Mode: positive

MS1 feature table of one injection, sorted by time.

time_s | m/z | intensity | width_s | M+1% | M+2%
397 | 949.589 | 4.5e3 | 3 | 57 | 37
397 | 922.526 | 4.4e3 | 3 | 57 | -
397 | 587.239 | 3.9e3 | 3 | - | -
397 | 414.357 | 3.2e4 | 3 | 23 | -
397 | 243.647 | 3.0e4 | 4 | 36 | -
397 | 443.248 | 2.8e4 | 4 | - | -
397 | 965.563 | 2.7e4 | 3 | 48 | 15
397 | 310.312 | 1.7e4 | 4 | 23 | -
397 | 446.303 | 1.7e4 | 4 | 24 | -
397 | 520.235 | 1.6e4 | 4 | 43 | 44
397 | 465.926 | 1.4e4 | 3 | - | -
397 | 565.256 | 1.3e4 | 5 | 23 | -
397 | 359.371 | 8.1e3 | 3 | - | -
397 | 494.274 | 8.0e3 | 3 | 67 | -
397 | 486.523 | 7.3e3 | 3 | - | -
397 | 244.648 | 6.7e3 | 5 | 27 | -
397 | 459.438 | 5.8e3 | 3 | - | -
397 | 365.302 | 5.1e3 | 3 | - | -
397 | 632.216 | 4.8e3 | 4 | - | -
397 | 922.518 | 4.7e3 | 4 | 54 | -
397 | 501.230 | 3.9e3 | 3 | - | -
397 | 482.236 | 2.5e4 | 4 | - | -
397 | 244.146 | 9.9e3 | 3 | 18 | -
397 | 505.318 | 8.8e3 | 3 | 46 | -
397 | 272.659 | 8.4e3 | 3 | - | -
397 | 365.307 | 5.0e3 | 4 | - | -
397 | 824.532 | 3.7e3 | 3 | - | -
398 | 780.546 | 1.2e4 | 6 | 41 | -
398 | 525.312 | 8.8e3 | 3 | 41 | -
398 | 471.283 | 5.3e3 | 2 | - | -
398 | 273.667 | 2.9e4 | 3 | 27 | -
398 | 528.343 | 2.2e4 | 3 | 22 | -
398 | 485.278 | 1.1e4 | 3 | 54 | -
398 | 586.328 | 5.9e3 | 3 | - | -
398 | 298.273 | 3.7e3 | 3 | - | -
399 | 293.663 | 2.1e4 | 3 | 32 | -
399 | 485.788 | 6.4e3 | 3 | - | -
399 | 468.530 | 1.7e4 | 3 | - | -
399 | 450.296 | 2.8e4 | 3 | 21 | -
399 | 463.212 | 1.2e4 | 4 | - | -
399 | 368.351 | 1.1e4 | 3 | - | -
399 | 494.319 | 7.5e3 | 5 | - | -
399 | 810.580 | 4.9e3 | 3 | - | -
399 | 234.040 | 4.1e3 | 13 | - | -
399 | 471.329 | 3.8e3 | 8 | - | -
399 | 490.290 | 2.9e4 | 3 | - | -
399 | 253.633 | 2.7e4 | 4 | 24 | -
399 | 489.361 | 5.4e3 | 24 | - | -
399 | 262.637 | 5.1e3 | 3 | - | -
400 | 736.481 | 7.0e3 | 3 | 42 | -
400 | 536.369 | 3.6e3 | 4 | - | -
400 | 274.656 | 3.2e4 | 3 | 30 | -
401 | 510.588 | 5.5e3 | 2 | - | -
401 | 594.308 | 6.8e3 | 3 | 26 | -
401 | 491.247 | 6.1e3 | 6 | - | -
401 | 391.244 | 5.4e3 | 3 | - | -
401 | 156.041 | 5.4e3 | 31 | - | -
401 | 766.529 | 4.0e3 | 4 | 44 | -
401 | 440.373 | 3.9e3 | 4 | 30 | -
401 | 81.522 | 1.8e4 | 31 | - | -
401 | 280.157 | 3.6e3 | 2 | - | -
402 | 692.457 | 6.6e3 | 4 | 41 | -
402 | 151.097 | 8.9e3 | 3 | - | -
402 | 394.350 | 5.8e3 | 4 | - | -
402 | 349.295 | 2.1e4 | 3 | - | -
402 | 722.502 | 6.0e3 | 4 | 46 | 19
402 | 343.224 | 5.9e3 | 3 | - | -
402 | 150.101 | 4.3e3 | 5 | - | -
402 | 389.222 | 3.8e3 | 4 | - | -
403 | 350.326 | 2.5e4 | 3 | 19 | -
403 | 345.194 | 4.3e3 | 3 | - | -
403 | 243.647 | 8.7e3 | 6 | 42 | -
403 | 406.262 | 4.4e3 | 5 | - | -
403 | 252.643 | 4.2e3 | 3 | - | -
403 | 228.233 | 1.9e4 | 3 | - | -
403 | 464.703 | 1.5e4 | 3 | - | -
403 | 678.476 | 8.6e3 | 4 | 35 | -
403 | 246.129 | 7.1e3 | 7 | - | -
403 | 447.223 | 4.8e3 | 3 | - | -
403 | 465.537 | 4.3e3 | 3 | - | -
404 | 483.286 | 7.4e3 | 3 | - | -
404 | 447.218 | 5.7e3 | 4 | - | -
404 | 293.610 | 4.4e3 | 5 | - | -
404 | 490.258 | 4.3e3 | 2 | - | -
404 | 506.325 | 2.6e4 | 5 | 26 | -
404 | 245.635 | 1.0e4 | 4 | - | -
404 | 474.296 | 8.7e3 | 4 | - | -
404 | 648.431 | 6.1e3 | 4 | 40 | -
404 | 426.357 | 1.9e4 | 3 | 26 | -
405 | 634.450 | 1.1e4 | 4 | 31 | 10
405 | 581.366 | 7.2e3 | 4 | - | -
405 | 217.104 | 4.6e3 | 12 | - | -
406 | 590.425 | 1.3e4 | 4 | 31 | -
406 | 604.406 | 5.8e3 | 4 | - | -
406 | 128.019 | 5.4e3 | 29 | - | -
406 | 82.015 | 4.3e3 | 31 | - | -
406 | 272.933 | 3.6e3 | 10 | - | -
406 | 97.992 | 1.9e4 | 30 | - | -
406 | 516.305 | 9.7e3 | 4 | 27 | -
406 | 143.996 | 9.4e3 | 29 | - | -
406 | 123.040 | 7.4e3 | 31 | - | -
406 | 489.228 | 6.6e3 | 4 | - | -
406 | 353.305 | 5.4e3 | 4 | - | -
407 | 476.311 | 6.8e3 | 5 | 21 | -
407 | 427.305 | 4.2e3 | 28 | - | -
407 | 537.369 | 1.8e4 | 3 | - | -
407 | 142.977 | 1.7e4 | 28 | - | -
407 | 533.388 | 8.3e3 | 19 | - | -
407 | 349.273 | 4.1e3 | 3 | - | -
407 | 551.353 | 3.6e3 | 5 | - | -
407 | 73.532 | 3.6e3 | 30 | - | -
408 | 558.351 | 1.1e4 | 4 | 32 | -
408 | 546.398 | 1.1e4 | 5 | 33 | -
408 | 677.335 | 7.1e3 | 3 | 40 | 25
408 | 512.308 | 6.5e3 | 3 | 23 | -
408 | 343.288 | 4.6e3 | 7 | - | -
408 | 478.328 | 3.9e3 | 14 | - | -
408 | 287.666 | 1.2e4 | 3 | 32 | -
408 | 110.008 | 1.1e4 | 29 | - | -
408 | 167.013 | 7.3e3 | 30 | - | -
408 | 61.008 | 6.1e3 | 31 | - | -
408 | 217.107 | 5.2e3 | 3 | - | -
408 | 534.392 | 5.1e3 | 4 | 28 | -
408 | 264.644 | 4.4e3 | 3 | - | -
408 | 261.130 | 3.7e3 | 10 | - | -
408 | 502.372 | 7.6e3 | 4 | 25 | -
408 | 560.381 | 4.9e3 | 4 | 31 | -
408 | 337.104 | 4.0e3 | 23 | - | -
409 | 532.383 | 3.1e4 | 19 | - | -
409 | 112.978 | 6.7e3 | 30 | - | -
409 | 255.945 | 5.4e3 | 22 | - | -
409 | 134.117 | 5.0e3 | 29 | - | -
409 | 463.299 | 6.4e3 | 5 | - | -
409 | 458.345 | 4.3e3 | 4 | - | -
409 | 229.139 | 4.0e3 | 4 | - | -
409 | 317.209 | 4.1e3 | 8 | - | -
410 | 507.293 | 1.1e4 | 2 | - | -
410 | 419.276 | 6.9e3 | 4 | 27 | -
410 | 360.362 | 1.8e4 | 3 | 24 | -
410 | 184.003 | 6.9e3 | 19 | - | -
410 | 239.966 | 4.1e3 | 6 | - | -
410 | 472.398 | 1.1e4 | 3 | 25 | -
410 | 375.250 | 6.9e3 | 5 | 19 | -
410 | 756.559 | 4.2e3 | 2 | - | -
411 | 474.296 | 2.9e4 | 3 | - | -
411 | 245.635 | 2.3e4 | 3 | - | -
411 | 449.285 | 1.9e4 | 12 | - | -
411 | 490.262 | 1.3e4 | 2 | - | -
411 | 475.291 | 9.6e3 | 3 | - | -
411 | 246.132 | 7.6e3 | 3 | - | -
411 | 516.352 | 4.3e3 | 4 | 32 | -
411 | 69.994 | 3.9e3 | 30 | - | -
411 | 428.584 | 2.0e4 | 3 | - | -
411 | 452.530 | 1.7e4 | 3 | - | -
411 | 447.216 | 1.2e4 | 3 | 21 | -
411 | 313.274 | 6.9e3 | 8 | 20 | -
411 | 280.300 | 5.8e3 | 4 | - | -
411 | 722.515 | 4.3e3 | 3 | 49 | -
411 | 450.357 | 2.7e4 | 3 | 23 | -
411 | 346.271 | 9.2e3 | 3 | 22 | -
411 | 574.388 | 4.4e3 | 3 | 31 | -
411 | 229.142 | 4.1e3 | 3 | - | -
412 | 324.289 | 1.1e4 | 3 | - | -
412 | 523.232 | 4.5e3 | 8 | - | -
412 | 506.315 | 4.2e3 | 3 | - | -
412 | 496.375 | 4.2e3 | 3 | - | -
413 | 566.277 | 8.1e3 | 4 | 35 | -
413 | 273.166 | 5.7e3 | 3 | 30 | -
413 | 302.616 | 4.3e3 | 4 | - | -
413 | 498.413 | 4.2e3 | 3 | 34 | -
413 | 482.551 | 3.2e4 | 3 | 4 | -
413 | 477.230 | 2.9e4 | 3 | 21 | -
413 | 725.555 | 2.1e4 | 4 | - | -
413 | 501.296 | 1.2e4 | 3 | 47 | -
413 | 780.547 | 1.0e4 | 5 | - | -
413 | 538.242 | 7.6e3 | 3 | - | -
413 | 261.653 | 5.4e3 | 2 | - | -
413 | 588.258 | 4.3e3 | 4 | 29 | -
413 | 301.076 | 4.3e3 | 24 | - | -
413 | 805.553 | 4.2e3 | 5 | - | -
413 | 752.523 | 4.0e3 | 2 | 57 | -
413 | 583.268 | 3.6e3 | 4 | 33 | -
413 | 518.255 | 7.0e3 | 4 | 19 | -
413 | 310.310 | 6.2e3 | 3 | - | -
413 | 476.374 | 5.4e3 | 3 | 32 | -
413 | 269.643 | 5.1e3 | 4 | - | -
414 | 562.326 | 9.0e3 | 3 | 32 | -
414 | 631.329 | 6.5e3 | 3 | 30 | -
414 | 487.280 | 4.1e3 | 3 | - | -
414 | 184.073 | 1.2e4 | 3 | - | -
414 | 323.639 | 5.2e3 | 3 | 43 | -
414 | 450.286 | 4.7e3 | 6 | - | -
414 | 364.250 | 4.0e3 | 2 | - | -
415 | 490.329 | 2.3e4 | 4 | 25 | -
415 | 524.607 | 1.6e4 | 2 | - | -
415 | 282.164 | 1.3e4 | 3 | - | -
415 | 608.323 | 1.1e4 | 3 | 34 | 9
415 | 506.359 | 4.5e3 | 3 | - | -
415 | 312.362 | 6.2e3 | 3 | - | -
415 | 290.669 | 4.7e3 | 3 | - | -
